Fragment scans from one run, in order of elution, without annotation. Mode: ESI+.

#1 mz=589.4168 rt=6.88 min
strong (>30%): 166.9525 198.9787 219.0879 235.2122 236.9340 268.0952 273.1770 290.1375 308.7129 321.2739 327.2090 377.9013 385.1635 393.2135 483.9036 510.3775 551.4244 551.4758 551.6160 575.4042 587.0693 587.4649

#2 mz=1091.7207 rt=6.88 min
strong (>30%): 409.1460 577.3340 578.3342 579.3299
medium (5-30%): 240.9592 242.9549 411.1440 412.1441 579.4069 580.3375 581.3345
weak (<5%): 74.9453 219.9844 241.9632 243.9650 410.1478 536.3766 577.4559 578.4160 579.2280 582.3203 582.3486

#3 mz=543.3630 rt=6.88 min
strong (>30%): 77.9366 92.9172 107.0860 125.0574 132.9554 145.0135 162.9366 180.8798 180.9458 181.0549 194.9271 211.0611 230.2719 259.0235 262.9482 309.1956 349.1937 399.1356 406.1367 439.1226 540.3925 541.3947

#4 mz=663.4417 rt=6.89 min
strong (>30%): 330.3126 384.1513 439.2025 495.2637 551.3244 552.3300 607.3934 621.3672 663.4393
medium (5-30%): 270.9380 291.1181 345.1619 402.2193 433.2323 440.2157 456.0623 482.4380 495.3056 553.3229 608.3903 609.4010 625.5319

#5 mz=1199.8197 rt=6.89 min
strong (>30%): 537.3933 538.3961 685.4299
medium (5-30%): 220.1822 460.2715 539.4017 686.4411 687.4349
weak (<5%): 219.1784 240.1309 308.3287 316.8728 329.1039 403.1473 504.8394 533.2826 537.6580 537.7919 538.2905 540.3881 595.2769 678.2867

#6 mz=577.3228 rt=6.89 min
strong (>30%): 68.9282 119.0373 143.0167 145.0135 168.9327 219.2116 234.1359 240.9596 410.1779 575.4211
medium (5-30%): 136.0741 137.1325 170.9339 199.1331 359.2478 404.1656 409.1488 412.1677 487.3380 534.2943 575.5045 577.3267

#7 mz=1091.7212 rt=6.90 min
strong (>30%): 409.1447 411.1432 577.3329 578.3363 579.3326
medium (5-30%): 240.9594 242.9581 580.3342 581.3361
weak (<5%): 143.0150 168.9411 361.8138 410.1506 426.7669 429.7716 522.2126 530.9225 536.0299 537.4041 538.3975 618.3442 738.4949

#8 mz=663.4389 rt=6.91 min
strong (>30%): 345.1664 401.2135 495.2655 551.3265 552.3265 607.3871 608.3924
medium (5-30%): 144.1161 163.1450 192.0711 225.0823 289.1043 319.2897 331.1595 363.1914 373.1878 383.1660 440.2039 503.5387 579.3496 661.4607 663.4425

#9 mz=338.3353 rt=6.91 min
strong (>30%): 101.8981 110.9765 121.1049 144.9656 145.9642 156.8936 162.9722 175.1228 180.9815 199.9935 205.1976 209.1252 215.0849 216.9855 218.9935 234.9931 253.0058 267.1834 282.1581 321.3130
medium (5-30%): 198.9758 269.7271

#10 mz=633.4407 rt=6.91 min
strong (>30%): 87.9566 122.0978 123.1174 160.9534 181.1047 187.9203 202.9684 205.9310 219.0141 273.1802 275.9241 279.1970 295.9637 326.0973 329.1090 353.2744 361.2726 398.0427 537.4548 538.3857 539.3715 631.4696

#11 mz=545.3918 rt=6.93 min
strong (>30%): 545.3996
medium (5-30%): 180.9466 329.1135 349.1764
weak (<5%): 112.0694 144.9391 164.9279 165.0444 176.9580 190.9681 200.0271 204.8099 219.0009 222.9996 226.9493 236.9520 238.9477 275.0560 291.1823 331.1302 333.0889 334.2342

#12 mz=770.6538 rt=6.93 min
strong (>30%): 143.0150 256.2637
medium (5-30%): 115.0181 145.0110 161.0257 257.2729 329.2131
weak (<5%): 104.9199 116.0296 142.9856 144.0202 144.8337 161.0618 217.1387 226.9523 243.7932 253.0314 258.2794 330.2105 347.2188 534.9056 746.0372

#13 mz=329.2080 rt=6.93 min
strong (>30%): 104.9137 105.0565 109.0994 116.9300 128.0667 136.9297 150.9549 162.9367 164.9651 166.9322 167.0070 170.9805 171.0014 172.0310 180.9454 182.9951 193.0072 222.9928 231.1726 248.0005 275.1706 287.0703

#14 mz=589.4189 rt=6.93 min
strong (>30%): 119.0763 126.9519 149.1798 163.0000 170.9259 184.8847 191.0489 227.1742 234.9953 235.1692 256.2616 264.0982 317.1804 320.8277 362.2035 385.1631 427.1797 447.3645 472.3915 487.2099 557.1923 557.7891

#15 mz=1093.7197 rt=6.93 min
strong (>30%): 409.1452 577.3328 578.3348 579.3331
medium (5-30%): 143.0167 186.9490 240.9582 242.9557 243.9560 410.1479 411.1445 412.1435 537.3842 579.4354 580.3334 581.3350
weak (<5%): 239.2678 241.9644 388.2120 470.7274 473.9068 579.0761

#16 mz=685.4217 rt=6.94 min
strong (>30%): 115.0814 235.0044 275.0815 278.8809 299.2839 312.1140 323.6897 332.1587 339.2929 396.3683 427.9535 428.2665 452.2823 507.3373 536.2369 537.3909 538.3958 597.3273 608.3913 644.3785 683.4241 683.4639

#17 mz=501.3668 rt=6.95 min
strong (>30%): 501.3739
medium (5-30%): 151.1432
weak (<5%): 60.9459 113.9124 166.9754 169.1040 170.0890 184.1169 196.9900 242.7812 253.0916 278.2829 305.1598 306.1649 333.7395 338.3440 397.1612 451.4658 457.3506 483.4828 498.3129 499.3773

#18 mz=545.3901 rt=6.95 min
strong (>30%): 95.0842 109.1014 162.9357 164.9165 167.0140 176.9898 180.9447 215.0613 216.9857 222.9984 231.0051 249.9740 261.0244 262.0482 277.0458 296.3471 329.1090 332.1089 333.2197 404.0571 508.3914 524.5117

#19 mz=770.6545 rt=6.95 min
strong (>30%): 143.0165 256.2617
medium (5-30%): 60.0896 125.0194 130.1178 145.1021 159.1202 161.0212 180.9760 220.1659 240.1923 255.2144 261.0696 301.2222 329.2158 385.1553 487.3242 511.3576 531.2202 537.3954 559.3226 767.3286

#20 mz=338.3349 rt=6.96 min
strong (>30%): 111.0393 117.0714 119.0850 126.9512 139.1113 140.9603 144.9726 156.0917 162.9732 168.9255 216.9892 224.1265 225.1209 234.9953 267.2938 311.1478 336.2640
medium (5-30%): 150.0904 187.0943 225.1418 245.0130

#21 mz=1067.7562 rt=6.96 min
strong (>30%): 143.0125 329.2103 537.4021 551.4077 553.3721 555.2692 556.2715
medium (5-30%): 127.1516 217.1915 257.0811 455.0931 531.4238 538.3497 539.3956 544.3609 552.3897 554.3708 555.3729 555.4271 556.3892 559.4827 588.0432

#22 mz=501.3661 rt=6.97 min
strong (>30%): 111.1127 120.0818 133.0608 135.1074 157.1004 159.1101 163.1448 165.0929 173.0872 175.1542 209.0645 265.1439 266.1300 328.1488 398.8487 436.1323 461.4886 470.2783 471.4074 476.1494 499.3663 499.4014

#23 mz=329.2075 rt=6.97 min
strong (>30%): 83.9633 92.9094 100.0719 134.9360 136.9326 138.9188 138.9353 140.9413 145.0948 152.9446 154.0229 162.9359 164.0894 174.0916 174.9593 178.9304 180.9465 182.9426 194.9256 216.9789 218.9785 313.0817

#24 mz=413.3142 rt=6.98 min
strong (>30%): 69.0009 98.9204 133.0608 169.1040 172.9275 173.0820 179.0798 187.1459 198.9728 209.0587 217.1062 232.2026 233.1103 251.1731 268.1502 271.1146 283.7413 303.6936 308.8278 410.3869 411.2906 411.3712

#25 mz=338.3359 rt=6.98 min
strong (>30%): 195.0924 224.1275 225.1278 234.9997 336.2591
medium (5-30%): 111.0770 121.1004 134.9386 136.1156 150.0782 162.9745 166.0661 167.8304 180.1148 185.1121 188.9391 194.0769 216.9744 220.8883 253.0092 324.1732

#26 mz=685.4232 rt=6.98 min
strong (>30%): 161.0795 172.0962 173.0783 234.8609 246.0109 261.1242 297.1494 303.1978 313.2014 349.2824 369.2069 412.3772 424.3294 429.0287 487.1131 488.1328 513.9217 537.3799 607.3557 641.9094 679.4370 683.4219

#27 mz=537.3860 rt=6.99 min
strong (>30%): 537.3928
weak (<5%): 77.1005 144.9645 145.0144 149.1263 164.1455 192.0930 216.9823 228.7428 234.9904 237.9856 242.2727 369.2010 370.2106 385.1696 403.1768 403.7969 404.7414 419.2851 452.8072 494.2422 535.3478

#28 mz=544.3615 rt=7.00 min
strong (>30%): 123.1128 133.1021 162.9373 164.9383 173.0846 180.9376 182.9385 183.0301 190.9663 202.1636 216.9816 219.9840 231.9721 235.0008 247.0140 289.0777 329.1069 401.1296 403.1532 409.1460 444.1789 449.1215

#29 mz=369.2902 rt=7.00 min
strong (>30%): 369.2947
medium (5-30%): 96.1137 109.1014 145.0972 159.1276 160.1134 244.1040 253.1833 262.9059 267.0887 302.9448 310.3266 311.1968 312.2088 313.3282 321.2627 325.3389 331.1120 336.2384 345.9389 356.2844 367.2170

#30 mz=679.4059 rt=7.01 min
strong (>30%): 97.0663 137.0950 165.8151 169.0781 268.1274 320.1862 377.2355 384.9755 405.1179 408.3572 420.1373 536.4855 537.3932 538.2896 538.3820 606.3064 635.3209 641.4310 641.9251 677.1716 677.4500 677.4858

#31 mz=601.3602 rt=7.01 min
strong (>30%): 64.9759 385.1780 537.3970 599.3887
medium (5-30%): 117.0843 144.9654 162.9771 171.1393 185.0985 186.1615 211.0491 234.9891 259.1691 261.1757 325.2456 404.1890 412.3650 417.2538 428.2210 447.3769 467.7050 471.2197

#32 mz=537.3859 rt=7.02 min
strong (>30%): 537.3931
weak (<5%): 61.0174 144.9592 162.9696 175.1174 216.9806 234.9927 271.2294 281.1790 313.2297 366.1918 369.2083 370.2081 371.2125 385.1750 388.3493 403.0055 436.5108 459.9763 465.2290 471.5137 502.0074

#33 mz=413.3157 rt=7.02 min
strong (>30%): 413.3211
medium (5-30%): 107.0859 117.0649 119.0850 133.0907 164.0996 167.1812 169.0574 173.8239 214.1312 231.1211 245.2218 257.2247 274.1348 278.1833 297.2455 297.6849 330.8333 344.9883 382.9398 395.2160 396.8241

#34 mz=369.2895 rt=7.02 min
strong (>30%): 130.1564 159.1151 176.0933 196.2142 201.1490 202.0618 207.1122 217.0977 225.1448 234.9891 235.0105 247.9879 257.2534 266.1171 279.2766 296.1656 300.2281 312.3391 324.3167 337.8938 353.2666 367.3087

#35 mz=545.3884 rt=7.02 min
strong (>30%): 150.0904 162.9382 174.0549 180.9458 182.9421 189.1636 216.9786 218.9857 227.2012 231.0073 234.9953 238.9539 247.0047 261.0503 329.1073 383.3371 403.1404 439.1220 491.1190 509.1602 513.3129 543.2841

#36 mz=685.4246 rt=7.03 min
strong (>30%): 121.0610 153.0874 170.0968 171.0899 173.0794 174.0864 356.2207 395.0222 405.1420 436.0867 468.5578 469.4414 506.3336 537.3925 549.3738 564.1863 569.2657 602.6414 611.0059 617.3641 630.2542 683.4067

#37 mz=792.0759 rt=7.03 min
strong (>30%): 216.9815 234.9957 450.2897 450.7885 451.2901 534.3782 534.8827
medium (5-30%): 115.0216 131.0708 142.9546 143.0142 198.0138 199.0121 262.1674 366.2036 385.1667 385.7805 403.1795 537.3868 537.4497 731.3610 732.3860

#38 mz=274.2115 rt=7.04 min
strong (>30%): 258.1841 259.1884 274.2154
medium (5-30%): 174.0912 202.1218 203.1242 229.1494 230.1519 242.1603 243.1623 244.1684 245.1769 260.1399 260.1918
weak (<5%): 118.0598 174.0706 175.0963 204.0244 216.1323 217.1418 235.2164 272.2005

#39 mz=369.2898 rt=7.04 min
strong (>30%): 369.2936
medium (5-30%): 105.8721 106.0667 109.1035 130.1586 143.1212 149.1288 159.0724 171.1081 173.1265 174.0759 186.0964 226.1314 256.2647 264.8879 312.3287 316.0788 321.8445 328.0948 340.3202 356.2957 367.2171

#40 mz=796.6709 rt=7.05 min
strong (>30%): 143.0137 144.0187 180.9477 234.9609 331.1483 401.1496 422.2738 459.2679 509.1494 535.3890 543.3617 543.8869 544.3794 590.0623 749.3686 751.3600 794.5157
medium (5-30%): 190.9361 252.9079 341.1101 403.1893 422.7688

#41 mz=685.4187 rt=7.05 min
strong (>30%): 133.0264 149.0583 171.0924 174.0759 178.9334 181.0509 266.9880 271.1736 271.9477 298.1349 374.1993 393.3860 421.1497 442.4357 445.2368 486.3008 537.3944 597.4196 601.2886 611.5078 641.4362 683.4898

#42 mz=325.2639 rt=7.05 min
strong (>30%): 130.9842 134.9414 136.9413 144.9366 145.9713 162.9336 167.0449 169.0962 171.0300 178.9432 180.9423 185.1220 186.9717 188.9939 208.9802 212.1445 234.9983 237.8291 252.9681 254.1185
medium (5-30%): 111.9977 217.9901

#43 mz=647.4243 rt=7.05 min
strong (>30%): 121.1048 147.1206 148.0830 159.0222 215.8179 274.2120 291.1109 333.6703 335.9538 347.1749 363.2345 431.2744 441.2964 537.3930 538.4017 577.3865 602.4263 609.7126 614.3707 615.4467 643.9238 644.7119

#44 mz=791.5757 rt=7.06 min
strong (>30%): 450.2879 534.3889 534.8904 535.4042 563.1938 731.3887
medium (5-30%): 119.0871 158.9645 274.2136 277.1830 282.1032 329.2061 334.1359 385.1690 404.1904 450.4640 511.3680 512.3686 535.8935 537.3831 543.3768 569.4318

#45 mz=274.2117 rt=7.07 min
strong (>30%): 258.1850 259.1894 274.2155
medium (5-30%): 230.1499 244.1674 245.1733 249.1346 260.1936
weak (<5%): 157.0989 174.0920 178.0453 196.2003 202.1229 214.1167 217.1441 218.1510 228.1366 229.1386 231.1605 242.1568 243.1595 258.1258

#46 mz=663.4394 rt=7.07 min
strong (>30%): 345.1592 401.2289 495.2638 551.3286 552.3293 607.3913
medium (5-30%): 146.9783 173.1162 208.1017 261.3239 275.0320 327.0751 358.0225 363.1577 383.1357 430.2929 438.9679 439.2046 496.2720 543.0291 608.3906 661.4586

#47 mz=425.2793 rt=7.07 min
strong (>30%): 91.0559 109.1015 123.1151 132.0640 149.1264 172.1094 192.9548 212.1031 231.1031 234.9923 243.1691 285.2691 315.8809 371.2215 383.2593 384.2341 396.2575 402.9817 410.1977 423.2112 423.3135 425.2824

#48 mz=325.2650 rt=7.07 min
strong (>30%): 58.0308 92.9056 116.9315 118.9287 121.1016 134.9407 143.9703 144.9391 146.9590 159.9826 160.9366 162.9371 164.9312 190.9703 194.9322 196.1111 198.1399 202.9696 212.1428 223.0948 243.1070 259.0380

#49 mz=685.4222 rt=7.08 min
strong (>30%): 102.0911 300.8182 316.8229 537.3960 637.9228 657.4188 683.4191 685.4266
medium (5-30%): 92.0615 133.0976 173.0795 181.9413 209.0790 278.1502 329.1160 353.9030 389.2599 403.3454 418.9879 462.8154 621.3915 683.0844

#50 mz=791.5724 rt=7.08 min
strong (>30%): 216.9813 219.1700 385.1709 450.2914 450.7914 534.3811 534.8973 535.3802
medium (5-30%): 117.1296 275.1971 279.1137 316.1356 332.1670 387.1648 403.1879 451.2878 535.8721 568.5586 569.4404 731.4068 735.3823 787.4908

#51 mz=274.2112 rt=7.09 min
strong (>30%): 244.1721 245.1805 258.1859 259.1909 274.2144
medium (5-30%): 107.0715 117.0672 142.0589 175.0911 186.9691 187.9475 188.1494 199.0965 199.1302 200.1032 204.0473 216.1368 218.1930 222.0200 231.1636 249.1334 259.0893

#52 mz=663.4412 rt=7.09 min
strong (>30%): 289.0890 495.2631 551.3232 552.3276 607.3860 608.3927 663.4485
medium (5-30%): 114.9342 147.1168 247.0455 251.0692 327.1475 345.1598 346.1753 346.1848 383.1289 384.1462 401.2329 402.2156 439.1998 496.2668 497.2712

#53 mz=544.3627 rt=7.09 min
strong (>30%): 117.9302 139.0551 142.9523 150.0027 162.9368 164.9304 167.0372 168.9256 188.9666 188.9940 192.9629 216.1281 216.9878 220.9733 222.0081 230.9932 234.9547 273.0222 277.0546 405.1596 407.3487 541.4192

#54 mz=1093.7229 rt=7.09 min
strong (>30%): 409.1451 577.3348 578.3354 579.3313 580.3342
medium (5-30%): 240.9589 242.9569 410.1511 411.1458 537.3932 581.3367
weak (<5%): 143.0141 161.0271 207.2154 286.2785 288.9485 333.8960 412.1450 435.7503 460.9034 579.4157 582.3475

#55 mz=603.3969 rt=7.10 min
strong (>30%): 537.3972 538.3989 603.4036
medium (5-30%): 155.1037 160.9356 160.9912 168.0291 207.0951 214.1633 215.2483 250.9652 275.0651 316.1321 326.1295 327.2267 387.1737 418.1858 445.0691 453.2779 498.9887 539.4045 568.4739

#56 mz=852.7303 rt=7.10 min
strong (>30%): 143.0161
medium (5-30%): 109.1036 134.0938 142.9595 163.0357 222.9611 243.1691 249.1397 273.2657 329.1088 329.2108 337.1018 338.3408 347.2176 473.9417 514.7211 537.3951 538.3931 539.4084 543.3771 807.9857 849.5316

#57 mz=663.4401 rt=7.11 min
strong (>30%): 439.2039 495.2613 551.3259 552.3282 607.3828 608.3891
medium (5-30%): 102.1050 203.8879 222.9460 234.9890 289.0968 311.2986 345.1612 383.1382 385.1472 401.2229 419.2287 440.1834 496.2704 553.3371 554.3535 609.3967

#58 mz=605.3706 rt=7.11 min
strong (>30%): 537.3976 538.3992
medium (5-30%): 191.0378 205.0006 211.0607 222.1918 231.9508 234.9982 272.9233 286.2715 369.1982 446.2114 483.3949 526.3745 537.5024 539.3845 540.3834 557.4142 567.4764 581.2474 603.4175 603.5404

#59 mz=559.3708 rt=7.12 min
strong (>30%): 557.4739 559.3788
medium (5-30%): 149.1311 171.1028 198.1425 227.1951 268.8775 281.1789 300.0555 308.0866 331.3329 334.9366 410.9273 431.3279 501.3210 507.2159 512.3165 519.3866 531.4676 542.4768 556.4733 557.1826

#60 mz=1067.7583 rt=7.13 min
strong (>30%): 143.0135 537.3906 551.4067 553.3712 554.3676
medium (5-30%): 109.1055 115.0173 123.1172 211.2053 256.2710 292.1067 299.2734 423.0347 459.4725 466.3026 473.3131 515.4040 516.1891 518.4843 538.3987 554.2898 555.3737

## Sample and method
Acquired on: maXis
Preparation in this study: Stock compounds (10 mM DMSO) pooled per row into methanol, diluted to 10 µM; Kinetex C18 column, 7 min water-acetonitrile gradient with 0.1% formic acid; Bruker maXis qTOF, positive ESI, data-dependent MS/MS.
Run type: standard
Dose: 10 µM
Extract: methanol
Title: NIH Pharmacologically Active Library
